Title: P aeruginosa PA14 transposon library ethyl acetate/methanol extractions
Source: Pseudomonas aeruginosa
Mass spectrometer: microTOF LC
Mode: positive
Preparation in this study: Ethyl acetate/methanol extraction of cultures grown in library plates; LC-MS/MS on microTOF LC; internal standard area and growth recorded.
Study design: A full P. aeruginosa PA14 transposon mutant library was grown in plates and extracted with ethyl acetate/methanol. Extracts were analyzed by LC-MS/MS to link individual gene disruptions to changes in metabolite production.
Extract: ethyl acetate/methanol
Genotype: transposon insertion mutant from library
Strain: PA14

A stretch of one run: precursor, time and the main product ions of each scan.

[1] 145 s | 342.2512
intense (> 25 %): m/z 229.1568
moderate (5–25 %): m/z 183.1522, 221.0909, 230.1573
faint (≤ 5 %): m/z 70.0664, 86.1058, 100.1185, 141.0313, 143.0977, 167.1161, 169.1326, 175.1282, 199.0742, 202.1073, 211.1384, 213.0992, 234.1049, 240.9265, 256.1685, 290.1248, 302.1789, 318.1058

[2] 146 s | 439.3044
intense (> 25 %): m/z 183.1524, 211.1473, 229.1579, 326.2118
moderate (5–25 %): m/z 98.0629, 142.1234, 184.1540, 212.1501, 213.1215, 221.1046, 230.1569, 324.2283, 327.2111, 342.1555
faint (≤ 5 %): m/z 87.0963, 161.0096, 215.0857, 224.0995, 226.1429, 260.0392, 296.1267, 342.2498

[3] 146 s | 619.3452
intense (> 25 %): m/z 201.1081, 229.1033, 244.1669, 245.1631, 376.1750
moderate (5–25 %): m/z 104.0561, 105.0567, 120.0773, 129.1008, 132.0505, 147.1142, 164.0813, 209.1321, 217.1370, 226.1586, 249.1678, 358.1635, 377.1797, 378.1677, 391.2301, 392.2318, 488.2914

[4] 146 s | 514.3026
intense (> 25 %): m/z 229.1578
moderate (5–25 %): m/z 159.0790, 187.0753, 230.1599
faint (≤ 5 %): m/z 70.0660, 183.1526

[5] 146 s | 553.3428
intense (> 25 %): m/z 211.1475, 212.1093, 229.1562, 230.1269, 440.2474
moderate (5–25 %): m/z 70.0651, 167.0812, 183.1501, 184.1080, 195.0773, 213.1197, 239.1401, 244.1328, 264.1392, 267.1345, 309.1514, 325.1888, 326.1852, 343.1969, 422.2366, 441.2539, 553.3417

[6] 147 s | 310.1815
intense (> 25 %): m/z 70.0677, 120.0841, 147.1144, 217.1370, 244.1686
moderate (5–25 %): m/z 84.0808, 101.1096, 103.0575, 104.0564, 105.0604, 121.0892, 130.0895, 148.1200, 200.1312, 203.1146, 209.1338, 218.1366, 226.1558, 227.1514, 245.1619, 255.1109, 300.1762

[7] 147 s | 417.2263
intense (> 25 %): m/z 127.0905, 155.0841
moderate (5–25 %): m/z 70.0660, 116.0752, 120.0848, 128.0932, 156.0874, 184.1143, 187.1102, 217.1331, 229.1499, 245.1380, 263.1414, 302.1465
faint (≤ 5 %): m/z 106.0522, 129.0937, 213.1421, 222.0495, 234.0903, 244.1589, 274.1530, 395.4659

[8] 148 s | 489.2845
intense (> 25 %): m/z 136.0787, 183.1522, 211.1468, 233.1324, 261.1252, 279.1372
moderate (5–25 %): m/z 70.0662, 86.0971, 116.0744, 137.0868, 184.1530, 212.1505, 217.1488, 234.1320, 245.1310, 262.1271, 263.1393, 374.2105, 376.1910, 377.1870
faint (≤ 5 %): m/z 147.0437, 246.1295

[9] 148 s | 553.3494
intense (> 25 %): m/z 212.1060, 229.1579
moderate (5–25 %): m/z 70.0688, 167.0813, 183.1555, 184.1133, 211.1489, 213.1118, 230.1622, 239.1447, 244.1388, 267.1350, 308.1692, 309.1495, 310.1552, 325.1884, 326.1817, 343.2021, 377.2233, 422.2352, 440.2540
faint (≤ 5 %): m/z 441.2507

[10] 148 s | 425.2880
intense (> 25 %): m/z 169.1372, 183.1516, 197.1302, 211.1476
moderate (5–25 %): m/z 70.0672, 86.1001, 116.0729, 184.1555, 198.1396, 212.1499, 215.1408, 310.2137
faint (≤ 5 %): m/z 98.0591, 100.0740, 170.1421, 213.1228, 229.1555, 235.1154, 242.1651, 311.0745, 312.1930, 313.1352

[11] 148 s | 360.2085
intense (> 25 %): m/z 229.1577
moderate (5–25 %): m/z 70.0658, 86.0969, 116.0714, 120.0849, 129.1010, 130.0660, 153.1059, 170.0708, 173.1183, 181.0986, 201.1223, 215.1464, 217.1357, 230.1569, 239.1296, 242.0560, 244.1669, 248.1673, 263.1452, 297.1590, 315.1234

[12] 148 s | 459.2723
intense (> 25 %): m/z 169.1341, 263.1420, 360.1968
moderate (5–25 %): m/z 70.0685, 72.0812, 195.1135, 197.1326, 229.1529, 245.1233, 264.1500, 361.1990
faint (≤ 5 %): m/z 71.0656, 125.0773, 157.0952, 166.0940, 181.0818, 199.1914, 217.1286, 248.1630, 259.1051, 263.0461, 353.1487

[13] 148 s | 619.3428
intense (> 25 %): m/z 217.1326, 244.1669, 245.1604, 376.1671, 391.2311
moderate (5–25 %): m/z 147.1149, 179.0811, 201.1141, 213.1275, 226.1586, 229.1444, 237.1232, 261.1199, 263.1464, 275.1461, 295.1627, 358.1571, 377.1783, 403.6710, 425.2677, 479.2816, 610.1466

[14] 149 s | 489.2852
intense (> 25 %): m/z 136.0789, 183.1520, 211.1471, 233.1313, 261.1263, 279.1363
moderate (5–25 %): m/z 70.0668, 86.0976, 116.0729, 184.1535, 212.1483, 229.1507, 234.1345, 245.1343, 262.1246, 263.1400, 280.1403, 374.2102, 376.1888
faint (≤ 5 %): m/z 98.0632, 137.0806, 217.1409

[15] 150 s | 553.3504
intense (> 25 %): m/z 212.1066, 229.1586
moderate (5–25 %): m/z 167.0844, 183.1523, 184.1107, 195.0783, 211.1460, 230.1612, 239.1423, 267.1362, 308.1638, 309.1490, 325.1898, 326.1800, 343.1994, 440.2510, 441.2542
faint (≤ 5 %): m/z 70.0675, 213.1070, 264.1385, 307.1773, 423.2278

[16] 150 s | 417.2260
intense (> 25 %): m/z 127.0896, 155.0836
moderate (5–25 %): m/z 70.0653, 116.0714, 120.0791, 217.1355, 263.1436, 274.1537, 280.1057, 284.1367, 360.1906, 391.2214
faint (≤ 5 %): m/z 71.0710, 100.0803, 128.0674, 171.1114, 179.1238, 201.1170, 229.1533, 281.0559, 296.1710, 364.1449

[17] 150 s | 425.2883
intense (> 25 %): m/z 169.1368, 183.1516, 197.1298, 211.1472
moderate (5–25 %): m/z 51.9633, 70.0656, 86.0982, 98.9866, 112.0756, 114.0644, 163.1114, 167.0834, 195.1144, 199.1104, 212.1463, 215.1362, 243.0587, 244.1694, 296.1490, 303.1726, 310.2047, 312.1917

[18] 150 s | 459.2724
intense (> 25 %): m/z 169.1365, 263.1408, 360.1942
moderate (5–25 %): m/z 195.1173, 197.1309, 198.1335, 264.1429, 361.1945
faint (≤ 5 %): m/z 70.0661, 86.1000, 98.0591, 141.1375, 155.1203, 170.1444, 217.1109, 241.0995, 245.1334, 251.1404, 273.1345, 337.1402, 342.1743, 362.1978

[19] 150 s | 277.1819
intense (> 25 %): m/z 70.0668, 86.0970, 167.0837, 183.1506, 184.1111, 195.0769, 212.1083, 220.1460
moderate (5–25 %): m/z 80.0136, 87.0548, 97.0745, 122.0648, 139.0956, 153.0710, 166.1044, 168.0695, 196.0663, 213.1064, 229.1570, 239.1356, 263.1435, 264.1400

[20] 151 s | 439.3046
intense (> 25 %): m/z 183.1523, 211.1467, 229.1574, 326.2109
moderate (5–25 %): m/z 70.0663, 86.0969, 98.0623, 212.1510, 230.1634, 327.2154
faint (≤ 5 %): m/z 116.0725, 126.0564, 184.1550, 195.1145, 324.2249, 328.2181

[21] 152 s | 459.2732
intense (> 25 %): m/z 169.1366, 263.1423, 360.1948
moderate (5–25 %): m/z 70.0666, 98.0619, 195.1154, 197.1305, 264.1446, 361.1984
faint (≤ 5 %): m/z 126.0622, 166.0911, 167.1231, 198.1343, 217.1355, 229.1568

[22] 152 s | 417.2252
intense (> 25 %): m/z 120.0822, 127.0906, 155.0838
moderate (5–25 %): m/z 70.0696, 127.1600, 130.0730, 145.1023, 156.0943, 158.0872, 159.0905, 208.1044, 217.1368, 229.1525, 245.1251, 247.1295, 263.1481, 267.1067, 283.1248, 302.1457, 310.1754, 337.1396
faint (≤ 5 %): m/z 116.0745

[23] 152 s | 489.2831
intense (> 25 %): m/z 233.1277, 245.1307
moderate (5–25 %): m/z 70.0643, 98.0628, 116.0730, 120.0854, 131.0490, 136.0798, 183.1514, 201.1188, 204.0875, 211.1498, 212.0955, 217.1342, 227.1061, 229.1527, 230.1311, 244.1327, 246.1351, 261.1277, 263.1439, 376.1665

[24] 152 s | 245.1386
intense (> 25 %): m/z 120.0835, 154.0766
moderate (5–25 %): m/z 70.0644, 84.0774, 84.9622, 98.0584, 99.0689, 112.0282, 121.0891, 126.0857, 127.0882, 143.0748, 152.0002, 153.0708, 159.0739, 170.0955, 172.1071, 184.1140, 186.0999, 217.1283, 226.0178, 228.1116

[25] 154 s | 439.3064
intense (> 25 %): m/z 183.1520, 211.1469, 229.1575, 326.2095
moderate (5–25 %): m/z 70.0670, 86.0982, 98.0616, 184.1559, 212.1518, 230.1605, 327.2133
faint (≤ 5 %): m/z 116.0739, 126.0597, 167.1500, 195.1126, 324.2292, 328.2141

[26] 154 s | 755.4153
intense (> 25 %): m/z 212.1060, 229.1572, 440.2498
moderate (5–25 %): m/z 167.0847, 184.1094, 195.0779, 203.0649, 213.1079, 230.1588, 309.1558, 316.1510, 343.2015, 413.2029, 441.2543, 527.2548
faint (≤ 5 %): m/z 116.0710, 326.1829, 355.1709, 423.2283, 442.2601, 472.2473, 511.2224

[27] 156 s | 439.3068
intense (> 25 %): m/z 183.1525, 211.1465, 229.1582, 326.2113
moderate (5–25 %): m/z 70.0676, 86.0983, 98.0631, 116.0732, 184.1548, 230.1596, 327.2123
faint (≤ 5 %): m/z 126.0603, 167.1303, 195.1148, 212.1499

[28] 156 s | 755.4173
intense (> 25 %): m/z 212.1066, 229.1586, 440.2539
moderate (5–25 %): m/z 167.0834, 184.1111, 203.0701, 230.1591, 309.1523, 316.1523, 325.1873, 343.1998, 413.2043, 441.2527, 527.2482
faint (≤ 5 %): m/z 195.0774, 213.1090, 264.1397, 300.1241, 326.1769, 423.2284, 482.2240, 553.3352

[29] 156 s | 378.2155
intense (> 25 %): m/z 70.0677, 86.0982, 157.0655, 167.0856, 184.1096, 203.0690, 212.1040, 229.1546, 309.1516
moderate (5–25 %): m/z 110.0268, 120.0881, 150.0576, 175.0732, 183.1493, 195.0777, 201.1268, 230.1603, 239.1407, 264.1355, 300.1177, 308.1621, 316.1570

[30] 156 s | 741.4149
intense (> 25 %): m/z 155.0855, 183.1510, 230.1167, 337.2253, 365.2219, 484.2915, 512.2903
moderate (5–25 %): m/z 211.1472, 213.0903, 217.1383, 231.1191, 240.1778, 245.1316, 252.1378, 302.1542, 338.2332, 399.1874, 485.2952, 497.2640, 513.2905, 594.3270, 724.3708

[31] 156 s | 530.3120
intense (> 25 %): m/z 127.0897, 155.0844, 229.1578
moderate (5–25 %): m/z 70.0696, 195.1189, 197.1239, 217.1360, 230.1596, 286.1794, 298.1758, 302.1498, 371.2096, 383.2273, 489.9584
faint (≤ 5 %): m/z 188.1487, 205.0902, 211.0941, 212.1418, 245.1324, 270.1187, 284.1371, 376.2365

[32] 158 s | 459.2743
intense (> 25 %): m/z 197.1286, 263.1412, 360.1943
moderate (5–25 %): m/z 70.0653, 98.0619, 169.1366, 195.1172, 264.1451, 361.2019
faint (≤ 5 %): m/z 72.0878, 126.0594, 170.1350, 196.1265, 198.1447, 213.1223, 217.1359, 265.1499, 348.1932, 362.1984, 364.2155

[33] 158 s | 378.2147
intense (> 25 %): m/z 229.1593
moderate (5–25 %): m/z 70.0654, 86.0999, 101.0774, 112.0822, 120.0812, 132.0555, 167.0861, 180.0717, 197.1812, 203.0690, 236.1130, 239.0702, 244.1726, 259.0740, 263.1401, 282.1038, 292.1368, 296.1596, 309.1548, 319.2468, 346.9828

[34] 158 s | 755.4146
intense (> 25 %): m/z 212.1083, 229.1571, 230.1573, 440.2525
moderate (5–25 %): m/z 86.0979, 147.0977, 150.0577, 183.1534, 184.1084, 201.1209, 211.1406, 214.1232, 227.1101, 281.1624, 293.1355, 309.1497, 316.1589, 423.2313, 441.2552, 482.2208, 502.1674, 720.3277

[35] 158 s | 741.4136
intense (> 25 %): m/z 155.0842, 229.1526, 230.1152, 365.2216, 366.2245, 484.2948, 512.2873
moderate (5–25 %): m/z 183.1519, 187.1187, 217.1373, 233.0964, 240.1693, 252.1390, 284.1410, 337.2238, 338.2249, 399.2129, 415.2215, 440.2540, 467.2731, 485.2896, 513.3085

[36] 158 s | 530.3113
intense (> 25 %): m/z 155.0831, 229.1581
moderate (5–25 %): m/z 70.0659, 86.0999, 120.0831, 127.0934, 186.1650, 217.1396, 218.1370, 230.1624, 240.1753, 245.1284, 257.1375, 284.1384, 286.1798, 287.1951, 302.1571, 376.2213, 383.2335, 393.2216, 394.1990
faint (≤ 5 %): m/z 272.1389

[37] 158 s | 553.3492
intense (> 25 %): m/z 229.1568, 326.2109, 327.2128
moderate (5–25 %): m/z 183.1203, 195.1136, 200.1428, 201.1417, 211.1463, 212.1102, 230.1579, 247.1333, 325.1831, 344.1806, 360.1901, 393.3516, 440.2594, 475.2291
faint (≤ 5 %): m/z 152.0710, 239.1491, 244.1264, 309.1527, 310.2204

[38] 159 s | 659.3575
intense (> 25 %): m/z 227.1071, 344.1856, 345.1792
moderate (5–25 %): m/z 98.0565, 120.0833, 141.1077, 169.0991, 184.0818, 197.1275, 199.1057, 211.1400, 217.1366, 228.1117, 229.1317, 245.1196, 247.1337, 288.1740, 298.1533, 325.2391, 445.8650, 491.2512, 657.3178

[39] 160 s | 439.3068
intense (> 25 %): m/z 183.1535, 211.1485
moderate (5–25 %): m/z 70.0666, 86.0979, 116.0746, 184.1555, 212.1506, 229.1577, 324.2321, 326.2106
faint (≤ 5 %): m/z 98.0627, 126.0587

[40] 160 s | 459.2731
intense (> 25 %): m/z 169.1340, 263.1423, 360.1938
moderate (5–25 %): m/z 70.0675, 126.0563, 197.1340, 264.1457, 361.1977, 364.2186
faint (≤ 5 %): m/z 99.0661, 111.0723, 137.1825, 166.0915, 171.1446, 198.1401, 215.1419, 219.0769, 226.1521, 251.1376, 318.2122, 338.6630, 434.2859

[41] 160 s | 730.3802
intense (> 25 %): m/z 217.1366, 244.1694
moderate (5–25 %): m/z 147.1181, 167.0842, 226.1568, 245.1644, 340.1382, 488.2869
faint (≤ 5 %): m/z 70.0663, 129.1025, 130.0904, 211.1386, 227.1533, 243.0823, 391.2351, 459.2110, 460.2074, 487.1980, 489.2943

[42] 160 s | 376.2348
intense (> 25 %): m/z 120.0870, 229.1589
moderate (5–25 %): m/z 70.0648, 116.0760, 118.0643, 131.0563, 132.1091, 137.0780, 158.0632, 181.1339, 183.0864, 183.1523, 188.0703, 195.1191, 217.1415, 230.1668, 231.1754, 248.1125, 260.1687, 275.0507, 277.9441, 308.1918

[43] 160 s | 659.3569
intense (> 25 %): m/z 227.1053, 344.1837
moderate (5–25 %): m/z 141.1040, 169.0998, 199.1106, 217.1349, 229.1219, 245.1250, 247.1276, 298.1540, 316.1603, 326.1802, 345.1844, 491.2522, 492.2617
faint (≤ 5 %): m/z 183.1478, 211.1426, 213.1272, 225.1222, 230.1190, 324.2284, 413.2156

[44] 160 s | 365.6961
intense (> 25 %): m/z 167.0846, 217.1375, 244.1675
moderate (5–25 %): m/z 84.0444, 111.0589, 120.0859, 121.0821, 130.0906, 147.1173, 148.0858, 171.0946, 201.1390, 209.1264, 213.1272, 226.1617, 227.1560, 233.1451, 245.1344, 246.1286, 264.1433
faint (≤ 5 %): m/z 122.0660, 168.0816

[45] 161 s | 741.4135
intense (> 25 %): m/z 217.1356, 230.1150, 252.1375, 337.2233, 484.2927, 512.2857
moderate (5–25 %): m/z 155.0834, 183.1509, 188.1428, 211.1441, 245.1308, 268.1649, 269.1671, 302.1545, 303.1509, 338.2331, 365.2204, 444.9369, 485.2897, 497.2615, 513.2856, 594.3286

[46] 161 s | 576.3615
intense (> 25 %): m/z 183.1503, 211.1466, 223.1561, 229.1601, 251.1547, 326.2149
moderate (5–25 %): m/z 70.0643, 110.0781, 168.0733, 173.1013, 178.1329, 184.1549, 212.1484, 213.1251, 224.1616, 245.1432, 318.1286, 327.2085, 433.2871, 439.2934, 461.2744, 576.3646

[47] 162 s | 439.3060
intense (> 25 %): m/z 183.1525, 211.1481
moderate (5–25 %): m/z 70.0659, 86.0976, 116.0726, 184.1560, 212.1494, 229.1571, 324.2302, 326.2084
faint (≤ 5 %): m/z 98.0629, 213.1530, 230.1611, 255.1726, 327.2126

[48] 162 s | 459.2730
intense (> 25 %): m/z 169.1370, 263.1413, 360.1932
moderate (5–25 %): m/z 70.0676, 98.0632, 170.1389, 195.1175, 197.1312, 198.1382, 264.1454, 361.1950
faint (≤ 5 %): m/z 84.0776, 111.0591, 120.0815, 154.0822, 217.1408, 241.0755, 274.1218, 280.1700, 288.1313, 364.2245, 381.1236

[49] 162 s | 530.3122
intense (> 25 %): m/z 229.1582, 286.1784, 383.2323
moderate (5–25 %): m/z 120.0846, 127.0913, 155.0832, 173.0933, 217.1387, 230.1579, 245.1330, 252.1373, 274.1654, 302.1499, 337.2266, 384.2359
faint (≤ 5 %): m/z 156.0835, 218.1368, 268.1623, 269.1554, 270.1497, 284.1414, 393.2112

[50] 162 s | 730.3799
intense (> 25 %): m/z 217.1393, 244.1691
moderate (5–25 %): m/z 70.0645, 129.1083, 133.0708, 147.1171, 211.1544, 215.0862, 226.1579, 227.1409, 243.0787, 245.1651, 257.0983, 340.1330, 342.1404, 367.1434, 391.2374, 392.2368, 487.2068, 488.2939, 489.2914
faint (≤ 5 %): m/z 139.0855

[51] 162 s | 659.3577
intense (> 25 %): m/z 227.1060, 344.1847
moderate (5–25 %): m/z 120.0871, 141.1044, 169.1010, 199.1098, 217.1365, 229.1219, 245.1270, 247.1322, 316.1688, 345.1873, 491.2514
faint (≤ 5 %): m/z 200.1102, 228.1101, 298.1610, 317.1764, 326.1834, 374.1711, 413.2248, 542.2596, 588.3157

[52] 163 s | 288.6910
intense (> 25 %): m/z 110.0739, 178.1378, 223.1585
moderate (5–25 %): m/z 70.0662, 71.0710, 98.0630, 107.0655, 109.1064, 111.0751, 116.0715, 135.1005, 137.9678, 138.0726, 145.0642, 179.1332, 194.1147, 206.1259, 207.1375, 215.0768, 224.1563, 225.1607, 251.1535

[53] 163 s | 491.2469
intense (> 25 %): m/z 104.0552, 120.0859, 201.1109, 217.1368, 229.1064, 245.1288, 263.1420, 376.1746
moderate (5–25 %): m/z 70.0645, 116.0714, 167.0917, 181.0992, 202.1078, 211.0947, 244.1332, 246.1461, 300.1664, 328.1654, 358.1629, 360.1980, 377.1738, 378.1530

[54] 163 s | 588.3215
intense (> 25 %): m/z 183.1430, 199.1079, 217.1371, 227.1099, 245.1308, 344.1847
moderate (5–25 %): m/z 70.0645, 115.0506, 169.1354, 190.1040, 213.0839, 226.1238, 228.1122, 229.1210, 255.1296, 263.1546, 326.2024, 345.1940, 354.1439, 383.2137, 391.1937, 440.2376

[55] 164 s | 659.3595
intense (> 25 %): m/z 169.1011, 227.1070, 344.1866
moderate (5–25 %): m/z 120.0838, 141.1056, 199.1108, 217.1378, 229.1217, 245.1299, 247.1313, 298.1583, 316.1689, 345.1877, 413.2218, 491.2507
faint (≤ 5 %): m/z 70.0671, 228.1104, 326.1709, 346.1860, 374.1735, 542.2645, 588.3052

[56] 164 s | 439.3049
intense (> 25 %): m/z 183.1523, 211.1477, 229.1576
moderate (5–25 %): m/z 70.0647, 86.0969, 116.0735, 184.1588, 212.1483, 324.2342, 326.2123
faint (≤ 5 %): m/z 98.0618, 126.0588, 129.1084, 149.1070, 213.1524, 230.1664, 255.1753, 296.2301, 327.2132, 429.3597

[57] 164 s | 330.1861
intense (> 25 %): m/z 141.1047, 169.0997, 183.1136, 199.1142, 217.1373, 298.1589
moderate (5–25 %): m/z 70.0651, 72.0818, 84.0456, 102.0582, 120.0826, 132.0858, 142.1086, 147.0207, 225.1129, 227.1095, 245.1270, 246.1422, 270.1645, 280.1700, 299.1697, 316.1717

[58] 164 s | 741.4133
intense (> 25 %): m/z 155.0834, 217.1381, 230.1161, 337.2270, 365.2214, 484.2881, 512.2924
moderate (5–25 %): m/z 127.0906, 183.1504, 211.1472, 231.1177, 240.1753, 245.1310, 252.1367, 268.1694, 285.1981, 302.1504, 371.2052, 485.2908, 513.2894, 594.3303, 724.3684

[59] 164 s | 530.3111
intense (> 25 %): m/z 155.0839, 229.1583
moderate (5–25 %): m/z 70.0654, 120.0842, 127.0907, 156.0864, 217.1377, 230.1608, 245.1305, 284.1387, 286.1825, 383.2300
faint (≤ 5 %): m/z 153.0712, 173.1017, 215.0862, 240.1683, 287.1817, 302.1596, 337.2285, 393.2104, 426.1958, 530.3082

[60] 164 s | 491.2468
intense (> 25 %): m/z 104.0548, 120.0827, 201.1087, 217.1365, 229.1053, 245.1338, 263.1421, 376.1678
moderate (5–25 %): m/z 70.0624, 116.0745, 137.1156, 175.1371, 185.1104, 199.1196, 218.1429, 264.1394, 328.1649, 329.1732, 358.1622, 360.1949, 377.1784, 378.1652
